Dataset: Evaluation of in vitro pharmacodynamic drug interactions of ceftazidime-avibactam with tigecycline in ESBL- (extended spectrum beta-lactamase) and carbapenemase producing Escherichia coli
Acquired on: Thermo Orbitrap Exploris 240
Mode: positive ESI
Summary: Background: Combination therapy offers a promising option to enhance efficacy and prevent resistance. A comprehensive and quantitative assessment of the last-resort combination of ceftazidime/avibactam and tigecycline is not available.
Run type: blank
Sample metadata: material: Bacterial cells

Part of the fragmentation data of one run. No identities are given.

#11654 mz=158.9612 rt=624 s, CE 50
84.9309 <100>
51.5741 <97>
94.6296 <94>
67.8051 <89>
50.8756 <84>
53.0062 <81>
62.8758 <79>

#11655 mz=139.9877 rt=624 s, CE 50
95.0605 <100>
112.0871 <90>
85.6310 <81>
46.7978 <79>
124.8399 <75>
45.1372 <72>
102.3725 <67>

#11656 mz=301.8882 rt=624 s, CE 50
105.9259 <100>
230.0867 <97>
63.0718 <97>
184.1753 <88>

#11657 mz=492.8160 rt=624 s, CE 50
228.4082 <100>
196.7570 <16>
119.5810 <16>
116.1951 <16>
93.5533 <14>
52.3607 <14>
114.9478 <14>
70.0535 <14>

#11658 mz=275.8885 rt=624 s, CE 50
228.4176 <100>
84.0809 <43>
153.4978 <14>
253.1924 <13>

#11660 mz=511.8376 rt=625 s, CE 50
228.4243 <100>
228.3936 <15>
397.9307 <9>
66.2486 <8>
410.4930 <8>
150.7416 <8>
117.3791 <8>
55.3091 <7>
81.5644 <7>
56.4361 <7>
122.4971 <7>

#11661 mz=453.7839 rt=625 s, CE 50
228.4177 <100>
58.1058 <6>
61.0758 <6>
310.8640 <6>
159.0365 <6>
154.6490 <6>
53.1623 <6>

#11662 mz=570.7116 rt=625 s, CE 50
228.4184 <100>
111.2994 <23>
93.1713 <23>
467.9571 <21>
231.1330 <21>
128.5891 <21>
79.8628 <20>
75.4200 <20>

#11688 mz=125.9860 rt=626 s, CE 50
84.9599 <100>
70.0652 <59>
47.9983 <30>
61.9467 <29>
81.0451 <28>

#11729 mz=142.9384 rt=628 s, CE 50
84.4568 <100>
113.5308 <97>
72.0807 <91>
98.0961 <90>
78.7866 <85>
107.8979 <79>

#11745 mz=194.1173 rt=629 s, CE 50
135.0444 <100>
58.0650 <59>
107.0492 <54>
45.9039 <41>

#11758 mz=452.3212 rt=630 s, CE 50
326.8283 <100>
89.0599 <100>
56.9107 <87>
58.9751 <85>

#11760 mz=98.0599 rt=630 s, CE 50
70.0650 <100>
98.0601 <35>

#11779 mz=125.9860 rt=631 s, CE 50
84.9598 <100>
70.0649 <65>

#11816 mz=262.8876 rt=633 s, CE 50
70.0650 <100>
228.4090 <34>
86.0966 <7>
214.0207 <6>
153.3777 <5>

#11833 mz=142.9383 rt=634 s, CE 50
117.6951 <100>
120.7900 <87>
115.6764 <86>
116.4716 <83>
59.4680 <82>
119.4097 <82>
53.8374 <82>
85.8524 <82>
78.5922 <79>
96.5291 <79>
44.2614 <74>

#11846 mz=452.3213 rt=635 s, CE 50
295.8628 <100>
215.1754 <93>
59.0312 <88>
398.4724 <87>

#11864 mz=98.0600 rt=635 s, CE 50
70.0653 <100>
98.0596 <26>

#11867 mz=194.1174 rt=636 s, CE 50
135.0440 <100>
107.0494 <53>
133.9368 <40>
67.9978 <28>

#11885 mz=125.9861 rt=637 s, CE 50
84.9596 <100>
70.0650 <99>
98.0597 <82>

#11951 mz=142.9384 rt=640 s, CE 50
72.0807 <100>
55.4285 <77>
56.3732 <75>
57.4531 <71>
51.7724 <64>
40.7616 <64>

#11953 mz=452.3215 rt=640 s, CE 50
228.4218 <100>
89.0596 <48>
237.7959 <46>
227.3710 <40>
419.2010 <40>

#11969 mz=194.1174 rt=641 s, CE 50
135.0442 <100>
107.0487 <39>
194.1152 <37>
50.9333 <23>

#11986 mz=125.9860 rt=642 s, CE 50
84.9599 <100>
70.0651 <76>
98.0599 <74>
75.0210 <60>
123.9967 <58>

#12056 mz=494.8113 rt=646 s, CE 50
228.4270 <100>
228.3956 <21>
315.5768 <9>
90.6601 <8>
105.8200 <8>
83.1203 <8>
140.9722 <8>
129.4314 <8>

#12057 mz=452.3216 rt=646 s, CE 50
228.4275 <100>
89.0597 <86>
63.7817 <78>
54.3776 <76>
138.6740 <65>
92.9568 <65>
126.4810 <64>
198.7858 <63>
94.4282 <63>
101.6488 <63>
74.2889 <62>

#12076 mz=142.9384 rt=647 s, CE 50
98.0967 <100>
70.0650 <73>
86.0970 <70>
96.1142 <66>
68.0470 <66>

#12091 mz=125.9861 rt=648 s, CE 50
84.9597 <100>
70.0649 <84>
65.0414 <49>
69.9729 <46>
98.0604 <44>

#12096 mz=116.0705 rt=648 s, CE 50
70.0651 <100>
116.0706 <23>

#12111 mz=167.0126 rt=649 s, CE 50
121.0843 <100>
120.0810 <18>
104.0574 <11>
139.1244 <10>
84.9594 <8>
80.0809 <7>
